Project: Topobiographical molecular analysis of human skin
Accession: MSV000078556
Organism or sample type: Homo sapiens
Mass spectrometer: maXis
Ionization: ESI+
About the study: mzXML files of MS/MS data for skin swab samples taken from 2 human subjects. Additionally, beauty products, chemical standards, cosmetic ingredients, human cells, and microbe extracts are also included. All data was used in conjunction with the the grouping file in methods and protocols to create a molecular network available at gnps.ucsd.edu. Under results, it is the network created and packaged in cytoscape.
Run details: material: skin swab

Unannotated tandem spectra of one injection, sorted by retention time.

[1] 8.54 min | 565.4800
115.110   17; 116.110   11; 125.062   8; 159.135   9; 173.156   16;
174.159   18; 211.126   9; 214.156   12; 231.194   8; 250.210   12;
251.134   11; 262.203   10; 272.199   14; 279.221   9; 307.180   11;
328.267   11; 337.133   12; 347.279   14; 500.525   9; 507.502   10;
539.907   9; 543.378   10; 553.927   39; 554.266   8; 554.425   16;
554.933   12; 555.442   9; 555.953   10; 561.878   16; 562.369   24;
562.443   65; 562.867   33; 562.942   100; 563.340   10; 563.444   70;
563.948   18

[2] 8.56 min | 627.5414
115.077   25; 117.090   24; 157.123   100; 159.138   23; 160.107   25;
199.027   33; 199.131   24; 215.160   32; 216.162   25; 233.173   24;
261.707   27; 291.218   23; 293.216   24; 315.194   23; 355.247   25;
378.790   25; 389.271   23; 432.325   23; 461.328   23; 491.268   23;
553.384   37; 553.894   24; 571.934   27; 618.960   88; 619.462   76;
619.973   23; 620.478   23; 621.428   36; 625.449   25; 625.498   59

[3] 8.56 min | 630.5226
117.090   10; 118.093   11; 149.093   13; 157.121   28; 158.118   9;
175.130   18; 211.091   10; 215.166   12; 216.176   10; 233.175   15;
261.708   12; 321.073   10; 328.757   10; 338.105   10; 365.127   17;
371.235   14; 389.282   11; 438.306   12; 476.325   11; 553.380   23;
618.957   31; 619.468   14; 619.961   14; 621.438   14; 621.944   10;
627.474   100; 627.973   67; 628.477   46; 628.892   11; 628.976   13

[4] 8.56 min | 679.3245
337.103   50; 338.109   8; 365.136   100; 366.139   19; 367.144   4

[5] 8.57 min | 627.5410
115.074   27; 117.089   24; 119.087   15; 157.121   31; 215.164   43;
233.174   38; 261.706   15; 264.176   31; 290.733   17; 348.771   22;
371.244   15; 389.294   17; 429.270   20; 485.367   16; 553.377   26;
553.728   15; 618.960   100; 619.462   65; 619.951   30; 620.950   17;
621.440   62; 621.942   21; 622.934   17; 624.366   15; 624.476   17;
625.132   15; 625.504   15

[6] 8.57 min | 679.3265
337.105   41; 338.108   12; 365.136   100; 366.139   26; 367.140   8

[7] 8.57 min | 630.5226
157.121   34; 214.234   10; 224.168   10; 233.197   10; 242.183   9;
244.164   9; 284.264   9; 290.723   30; 291.121   8; 293.219   10;
293.908   9; 295.191   9; 300.233   10; 319.734   10; 366.281   8;
377.341   9; 378.798   10; 387.230   9; 505.341   8; 554.201   8;
595.450   13; 618.955   28; 619.452   21; 619.957   10; 621.432   14;
627.472   100; 627.977   72; 628.196   10; 628.477   66; 628.966   24

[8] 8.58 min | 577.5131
90.977   10; 115.113   27; 117.091   17; 173.154   22; 174.153   10;
231.088   10; 241.206   11; 243.178   10; 269.715   15; 295.233   17;
298.739   18; 301.215   18; 330.240   14; 336.757   10; 337.105   36;
338.102   20; 357.269   11; 365.139   33; 413.385   10; 422.403   10;
428.851   13; 479.363   10; 510.898   10; 542.399   10; 559.479   13;
568.938   38; 569.433   100; 569.937   19; 570.441   18; 571.411   39;
571.914   33; 572.396   15; 574.915   10; 575.413   19

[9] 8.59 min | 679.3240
337.105   40; 338.105   9; 339.110   5; 365.137   100; 366.139   16;
367.140   5; 677.459   5

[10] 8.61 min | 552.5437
115.111   24; 117.090   12; 173.154   63; 185.135   55; 214.153   40;
220.156   10; 231.197   15; 232.197   13; 233.174   14; 235.165   11;
243.176   51; 244.177   10; 255.152   11; 272.194   21; 272.698   15;
273.164   14; 289.237   31; 301.211   22; 307.250   12; 309.722   11;
341.341   13; 342.348   13; 347.277   13; 371.237   12; 389.249   11;
429.278   24; 487.324   13; 535.456   100; 536.464   40; 542.397   14;
550.896   12

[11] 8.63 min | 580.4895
115.112   17; 117.089   7; 173.154   30; 175.132   5; 214.153   4;
231.196   13; 233.175   10; 243.175   7; 269.720   12; 270.223   5;
272.196   7; 289.238   4; 298.738   7; 299.242   6; 301.219   10;
327.759   8; 356.786   5; 405.313   6; 568.935   38; 569.435   35;
569.938   21; 570.435   5; 571.410   23; 571.913   15; 577.447   97;
577.950   100; 578.451   42; 578.951   10

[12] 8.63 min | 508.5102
103.074   6; 115.109   7; 131.069   7; 133.087   10; 151.092   5;
157.098   5; 157.180   7; 173.153   6; 177.108   6; 183.213   6;
184.207   6; 192.946   5; 193.120   6; 209.114   5; 211.242   6;
221.128   6; 227.128   13; 239.148   14; 240.158   9; 271.269   6;
281.178   6; 282.824   6; 301.171   5; 341.347   5; 348.293   7;
349.340   5; 365.126   5; 366.148   6; 381.333   5; 448.404   6;
465.380   6; 488.456   6; 490.858   5; 491.430   100; 492.434   22;
493.432   8

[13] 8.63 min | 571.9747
115.112   32; 117.091   24; 173.152   100; 174.156   13; 175.133   23;
185.132   20; 214.153   21; 231.197   43; 232.186   11; 233.175   33;
234.176   9; 241.204   14; 243.176   21; 269.716   16; 270.221   22;
272.198   17; 289.239   18; 291.218   13; 298.740   32; 299.239   13;
299.746   9; 301.215   12; 309.229   9; 327.763   14; 328.259   11;
337.107   13; 349.264   9; 356.781   12; 365.133   10; 405.322   12;
414.809   9; 546.356   10; 568.932   75; 569.436   61; 569.942   42;
570.441   13

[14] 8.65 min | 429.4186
93.070   100; 103.019   54; 105.070   66; 107.082   89; 112.085   77;
117.082   91; 119.087   69; 135.112   63; 149.095   71; 157.080   57;
170.108   57; 173.139   54; 176.116   69; 183.120   57; 189.161   54;
191.141   71; 229.163   66; 243.848   63; 273.191   57; 295.194   57;
310.194   54; 365.141   49; 395.372   89; 398.258   54; 409.344   69;
413.373   51; 421.325   60; 426.362   51; 427.292   51; 427.341   43

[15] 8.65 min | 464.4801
107.967   7; 133.090   16; 177.118   14; 181.076   7; 195.123   51;
196.132   7; 197.127   6; 224.132   9; 239.148   7; 313.303   8;
337.102   7; 341.342   14; 342.342   18; 359.354   9; 373.073   7;
447.406   100; 448.409   27; 449.406   11; 461.238   11; 461.336   5

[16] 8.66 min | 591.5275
115.118   23; 173.153   32; 214.156   16; 232.114   17; 247.052   26;
251.126   23; 280.196   18; 289.234   24; 291.156   15; 313.272   27;
327.755   15; 337.098   17; 365.140   16; 405.315   24; 451.267   19;
568.946   41; 574.500   16; 579.407   24; 579.901   21; 580.396   15;
580.902   21; 582.361   15; 582.945   23; 583.449   24; 583.953   28;
587.909   48; 588.412   100; 588.648   15; 588.910   77; 589.394   64;
589.882   31

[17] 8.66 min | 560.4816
115.076   9; 115.111   47; 116.116   7; 117.091   49; 118.094   6;
159.137   5; 173.153   100; 174.156   13; 175.133   52; 176.134   7;
231.159   5; 231.195   31; 232.190   8; 233.174   57; 234.178   6;
289.237   6; 291.217   28; 292.220   8; 347.279   7; 349.257   28;
350.257   6; 407.299   15; 408.300   4; 425.313   4; 445.330   5;
465.341   9; 503.355   5; 523.378   10; 541.389   6

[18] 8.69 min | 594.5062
115.114   11; 116.084   6; 116.117   6; 117.087   9; 147.121   6;
173.155   10; 174.153   6; 175.135   14; 207.147   6; 289.237   7;
291.233   5; 299.249   5; 313.273   6; 328.263   6; 341.770   6;
365.283   7; 568.931   14; 569.094   6; 569.426   13; 569.935   8;
571.419   7; 582.944   19; 583.452   39; 583.957   11; 590.889   16;
591.391   32; 591.463   94; 591.893   11; 591.964   98; 592.031   12;
592.392   6; 592.399   7; 592.466   100; 592.914   7; 592.967   34

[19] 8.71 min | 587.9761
115.111   35; 173.154   37; 175.132   14; 231.196   20; 251.164   17;
280.181   24; 289.236   18; 291.215   25; 307.103   17; 309.707   13;
337.101   17; 338.224   14; 347.278   15; 365.142   15; 396.268   18;
561.338   13; 569.443   16; 579.395   100; 579.898   51; 580.399   29;
582.948   39; 583.447   35; 583.457   32; 583.904   19; 584.402   65;
584.904   21

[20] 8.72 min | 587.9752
115.110   50; 173.154   66; 231.198   28; 233.176   25; 249.067   23;
251.164   28; 277.214   26; 280.182   42; 289.236   52; 295.218   21;
307.246   27; 347.282   23; 365.155   23; 445.252   23; 501.312   30;
568.930   26; 569.433   25; 579.397   100; 579.905   49; 580.405   63;
580.890   34; 582.951   48; 583.447   62; 584.412   99; 584.913   34;
585.458   30

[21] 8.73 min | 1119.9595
101.101   8; 115.114   19; 117.088   14; 118.096   8; 159.138   7;
173.110   8; 173.152   100; 174.156   18; 175.130   8; 231.158   8;
231.195   84; 232.195   16; 233.171   17; 234.177   7; 247.194   8;
249.202   7; 289.016   9; 289.236   29; 290.237   15; 307.247   8;
347.278   13; 348.276   11; 349.271   12; 365.289   8; 405.317   23;
408.314   18; 425.313   13; 463.361   10; 465.348   11; 512.305   8;
523.385   7; 542.408   11; 698.507   7; 746.311   9; 775.453   8;
1116.558   7

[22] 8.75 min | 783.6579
115.112   12; 117.090   12; 173.155   9; 175.131   11; 175.162   7;
214.152   7; 265.196   6; 270.232   7; 309.267   7; 317.149   7;
329.244   7; 332.151   7; 365.134   25; 373.777   7; 388.306   7;
389.298   7; 504.358   7; 561.361   7; 582.414   8; 582.908   11;
645.489   6; 780.593   94; 781.096   100; 781.177   7; 781.522   8;
781.594   77; 782.093   36

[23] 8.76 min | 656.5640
117.092   52; 157.070   30; 157.123   93; 226.954   28; 234.182   33;
282.707   29; 322.221   34; 337.103   39; 338.109   55; 342.164   29;
355.760   29; 371.234   30; 418.335   27; 429.283   35; 464.843   28;
487.328   33; 488.343   30; 582.397   84; 582.915   40; 583.409   42;
647.988   66; 648.478   100; 648.978   33; 649.492   28; 652.859   27;
653.519   36; 653.850   27; 654.505   33

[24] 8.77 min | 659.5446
118.090   9; 151.108   9; 157.119   17; 215.163   11; 233.174   8;
251.182   10; 273.204   11; 321.116   9; 365.134   12; 371.238   10;
396.308   8; 430.281   10; 579.909   8; 582.398   12; 647.983   14;
648.484   27; 648.977   9; 650.461   14; 650.960   12; 656.497   100;
656.577   10; 656.995   82; 657.496   53; 657.999   29

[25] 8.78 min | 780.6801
115.110   56; 117.090   100; 155.107   15; 157.120   19; 173.153   83;
174.153   15; 175.133   44; 203.044   15; 227.131   15; 231.196   31;
233.174   63; 255.235   41; 283.258   21; 291.230   15; 311.207   18;
337.104   26; 365.140   80; 369.263   27; 544.406   15; 598.449   17;
772.070   15; 772.176   16; 772.578   17; 773.086   19; 776.023   17;
778.562   21; 778.682   22

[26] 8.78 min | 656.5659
117.090   93; 157.120   47; 175.138   53; 193.156   33; 271.239   33;
282.212   34; 291.222   41; 319.748   40; 324.230   36; 330.735   36;
337.101   60; 338.106   62; 349.269   33; 365.132   53; 367.278   36;
371.232   45; 399.216   34; 524.505   33; 582.393   75; 647.969   100;
648.490   66; 648.987   42; 649.546   33; 650.457   33; 650.935   36;
653.527   48; 653.950   45

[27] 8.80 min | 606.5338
115.111   23; 117.090   31; 173.154   35; 175.127   10; 212.179   7;
231.194   11; 255.156   9; 267.151   12; 269.722   10; 272.205   13;
299.244   12; 307.252   7; 310.230   7; 327.764   11; 365.135   29;
366.137   9; 429.292   8; 443.841   10; 568.921   13; 597.957   100;
598.458   69; 598.956   28; 599.460   17; 599.762   7; 600.436   43;
600.939   26; 601.426   10; 604.434   9

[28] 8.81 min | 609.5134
115.111   24; 117.090   13; 173.153   31; 175.135   5; 231.196   15;
233.172   20; 269.718   12; 270.216   5; 272.194   8; 289.238   6;
291.215   5; 298.742   7; 356.780   7; 405.321   5; 597.953   43;
598.455   45; 598.958   26; 599.456   11; 600.432   21; 600.931   10;
601.435   7; 606.470   92; 606.970   100; 607.470   54; 607.973   19

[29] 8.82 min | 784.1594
115.111   7; 117.091   7; 173.153   22; 175.134   6; 231.192   5;
232.194   5; 233.178   6; 255.147   4; 337.104   4; 365.137   9;
366.140   4; 471.300   5; 472.319   5; 486.362   4; 768.609   7;
772.090   4; 772.580   8; 773.095   7; 775.546   4; 780.496   5;
780.593   90; 781.095   100; 781.598   72; 782.099   37; 782.593   20

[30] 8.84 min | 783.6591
115.111   11; 117.090   14; 173.152   21; 231.197   8; 233.176   7;
291.212   4; 337.094   6; 365.138   11; 371.240   5; 447.297   5;
737.510   6; 772.084   4; 773.092   8; 779.988   4; 780.593   100;
781.096   83; 781.526   4; 781.594   70; 782.095   26

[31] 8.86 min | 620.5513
115.110   41; 173.154   29; 193.023   14; 195.156   15; 213.168   13;
231.195   24; 241.244   14; 247.043   18; 309.207   14; 597.952   16;
598.459   15; 600.429   14; 608.920   13; 609.925   15; 611.968   80;
612.466   28; 613.477   13; 613.925   14; 616.938   61; 617.281   20;
617.429   100; 617.934   65; 618.405   23; 618.939   23

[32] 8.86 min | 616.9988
117.092   59; 173.153   100; 251.157   28; 309.213   23; 312.299   34;
330.237   20; 336.227   33; 341.771   23; 356.800   21; 363.133   28;
365.139   29; 367.244   21; 404.995   23; 577.391   26; 582.901   31;
594.854   21; 608.416   84; 608.920   97; 609.422   36; 609.926   31;
611.980   27; 612.485   35; 614.945   23

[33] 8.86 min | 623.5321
117.090   6; 173.153   9; 233.176   10; 282.958   4; 289.235   8;
334.928   5; 339.115   4; 341.776   7; 406.317   4; 407.303   6;
413.379   7; 444.845   5; 454.745   4; 597.949   7; 598.461   11;
600.422   4; 611.967   7; 612.471   8; 612.972   6; 613.981   5;
619.913   12; 620.304   6; 620.413   15; 620.483   65; 620.915   11;
620.985   100; 621.118   4; 621.419   6; 621.489   55; 621.916   4;
621.987   16

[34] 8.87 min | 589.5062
115.076   10; 115.112   46; 116.114   4; 117.091   51; 159.139   5;
173.154   100; 174.155   22; 175.132   45; 176.136   5; 177.140   4;
203.165   10; 231.157   4; 231.196   38; 232.197   6; 233.174   48;
235.194   4; 261.207   5; 289.235   13; 290.733   5; 291.216   34;
292.222   5; 320.231   5; 337.114   5; 349.259   25; 350.257   10;
365.132   6; 407.301   23; 425.317   4; 465.344   14; 503.357   5;
523.386   7; 524.392   7; 541.389   4; 542.398   6; 581.427   9;
587.426   6

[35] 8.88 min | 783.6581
115.112   9; 117.092   8; 173.153   18; 175.133   5; 231.197   4;
269.725   5; 365.133   8; 611.923   5; 612.446   5; 773.092   5;
780.046   6; 780.593   83; 781.095   100; 781.596   81; 782.100   16

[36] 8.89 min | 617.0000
115.111   61; 173.151   100; 174.156   41; 175.133   27; 231.193   63;
233.175   28; 251.161   31; 280.184   44; 365.138   39; 597.320   30;
597.955   24; 608.419   88; 608.922   47; 609.426   71; 609.921   37;
611.969   71; 612.465   27; 612.976   38; 613.425   50; 613.939   68;
614.434   29; 614.469   44; 614.970   29

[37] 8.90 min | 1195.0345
115.113   70; 158.026   81; 291.207   81; 361.230   78; 446.309   70;
511.316   85; 582.409   100; 611.414   89; 611.929   89; 784.865   81;
842.320   70; 865.840   70; 992.953   78; 1116.637   85; 1177.908   48;
1192.739   48

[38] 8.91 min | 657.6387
97.105   7; 111.117   7; 125.096   8; 130.080   8; 163.142   8;
171.128   8; 233.178   8; 234.187   8; 249.214   8; 273.217   8;
339.289   100; 340.290   22; 342.293   8; 347.273   7; 357.295   19;
362.266   9; 421.341   8; 467.321   8; 593.928   7; 594.897   7;
603.531   42; 604.536   19; 605.531   11; 610.187   7; 611.413   22;
611.710   7; 611.922   18; 612.431   17; 612.937   8; 619.940   8;
620.440   7; 621.533   19; 627.417   7; 628.414   7; 628.887   7;
629.960   8

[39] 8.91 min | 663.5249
147.114   11; 150.969   14; 175.140   11; 208.112   11; 229.173   12;
233.175   15; 243.180   16; 251.048   38; 261.203   12; 269.719   12;
271.144   12; 301.095   12; 307.113   17; 327.077   100; 328.081   28;
383.140   72; 384.142   32; 398.305   14; 401.147   16; 439.205   56;
440.210   28; 441.204   12; 495.261   19; 551.274   12; 552.334   15;
597.961   12; 602.437   14; 607.389   44; 608.394   22; 611.424   22;
611.932   12; 613.413   14; 629.900   14; 642.572   16; 652.895   12;
661.447   14

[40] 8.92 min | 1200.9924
232.196   30; 348.931   43; 387.918   28; 433.139   28; 517.371   28;
573.385   28; 611.017   28; 622.402   28; 844.849   28; 1196.910   100;
1197.931   24; 1198.885   36
